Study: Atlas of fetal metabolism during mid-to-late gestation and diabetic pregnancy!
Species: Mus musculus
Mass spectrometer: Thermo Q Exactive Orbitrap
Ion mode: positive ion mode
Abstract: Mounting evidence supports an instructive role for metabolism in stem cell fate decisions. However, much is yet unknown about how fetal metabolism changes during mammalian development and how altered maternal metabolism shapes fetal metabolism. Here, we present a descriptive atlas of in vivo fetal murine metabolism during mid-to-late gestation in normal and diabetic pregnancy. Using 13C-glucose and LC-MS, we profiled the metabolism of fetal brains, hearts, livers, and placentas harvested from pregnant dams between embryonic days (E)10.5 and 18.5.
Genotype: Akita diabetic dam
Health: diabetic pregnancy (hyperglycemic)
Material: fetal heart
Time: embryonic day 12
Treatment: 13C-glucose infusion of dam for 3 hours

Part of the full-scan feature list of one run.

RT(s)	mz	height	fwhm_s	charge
243	227.1385	3.6e4	44	-
243	330.0589	3.3e4	41	-
243	85.0514	2.7e4	22	-
243	208.0638	2.6e4	54	-
243	166.1150	2.5e4	13	-
243	166.0565	2.4e4	19	-
243	143.1178	2.3e4	35	-
243	126.0662	2.2e4	64	-
243	413.1012	2.1e4	31	-
243	257.1684	1.4e4	64	-
246	252.1242	6.9e4	28	-
246	446.2180	4.7e4	16	-
246	258.0806	3.6e4	28	-
246	302.1591	3.5e4	19	-
246	328.1764	3.3e4	28	-
246	114.0803	3.1e4	22	-
246	198.1334	2.8e4	29	-
246	137.0379	2.6e4	25	-
246	478.1456	2.1e4	25	-
246	161.1000	1.8e4	64	-
246	255.1343	1.4e4	12	-
249	280.1435	5.8e4	19	-
249	384.2027	5.5e4	35	-
249	139.0977	5.3e4	19	-
249	400.1603	4.9e4	32	-
249	205.0473	3.9e4	38	-
249	333.1317	3.5e4	19	-
249	83.0497	3.1e4	25	-
249	263.1097	3.0e4	44	-
249	71.0498	2.4e4	22	-
249	112.0759	1.6e4	32	-
249	406.0487	1.4e4	16	-
252	303.1214	1.4e5	22	-
252	101.0601	1.2e5	28	-
252	254.1399	6.6e4	25	-
252	297.1699	6.4e4	25	-
252	180.0687	5.5e4	25	-
252	302.1248	4.7e4	22	-
252	137.0753	4.0e4	25	-
252	514.2091	2.9e4	19	-
252	137.0763	2.7e4	13	-
252	138.0759	2.6e4	25	-
252	137.0624	2.3e4	22	-
252	595.1544	2.1e4	38	-
252	319.0952	2.0e4	13	-
252	251.1280	1.7e4	19	-
252	267.1334	1.6e4	25	-
252	117.1024	1.3e4	13	-
252	405.1986	1.3e4	19	-
255	88.0540	4.0e4	13	-
255	137.0978	4.0e4	25	-
255	237.1136	1.9e4	16	-
255	383.2047	1.9e4	44	-
258	384.0671	6.3e4	50	-
258	299.1625	6.2e4	13	-
258	132.0957	6.0e4	38	-
258	88.0852	5.5e4	16	-
258	88.0782	3.6e4	22	-
258	368.2075	3.3e4	16	-
258	88.0737	3.2e4	22	-
258	253.1285	2.7e4	38	-
258	175.0014	2.6e4	32	-
258	369.3469	2.6e4	13	-
262	159.0275	9.8e4	35	-
262	85.0278	5.5e4	16	-
262	129.1023	5.5e4	19	-
262	428.2035	3.5e4	47	-
262	352.0462	2.7e4	29	-
262	176.0657	2.2e4	19	-
262	154.0864	2.0e4	35	-
262	140.9590	1.9e4	16	-
262	194.0979	1.2e4	32	-
265	204.0868	2.1e5	19	-
265	174.0759	2.0e5	51	-
265	204.0442	1.7e5	13	-
265	412.2337	1.5e5	25	1
265	298.1852	1.3e5	29	1
265	268.1748	1.2e5	19	-
265	205.1200	1.2e5	16	-
265	132.0608	1.1e5	16	-
265	200.2372	1.0e5	38	-
265	132.0835	9.9e4	19	-
265	198.0870	8.9e4	35	-
265	573.1728	8.8e4	50	1
265	132.1125	5.8e4	38	-
265	248.1694	4.9e4	128	-
265	204.1478	4.5e4	35	-
265	132.0940	4.4e4	19	-
265	132.0798	4.1e4	16	-
265	350.1438	4.0e4	35	-
265	411.2375	3.8e4	25	-
265	212.0134	3.8e4	47	-
265	231.1077	3.4e4	35	-
265	212.1180	3.4e4	60	-
265	212.1368	2.6e4	102	-
265	161.0919	2.5e4	41	-
265	438.1958	1.6e4	16	-
268	268.1399	1.7e5	32	1
268	231.0736	1.7e5	29	-
268	168.0766	1.4e5	38	1
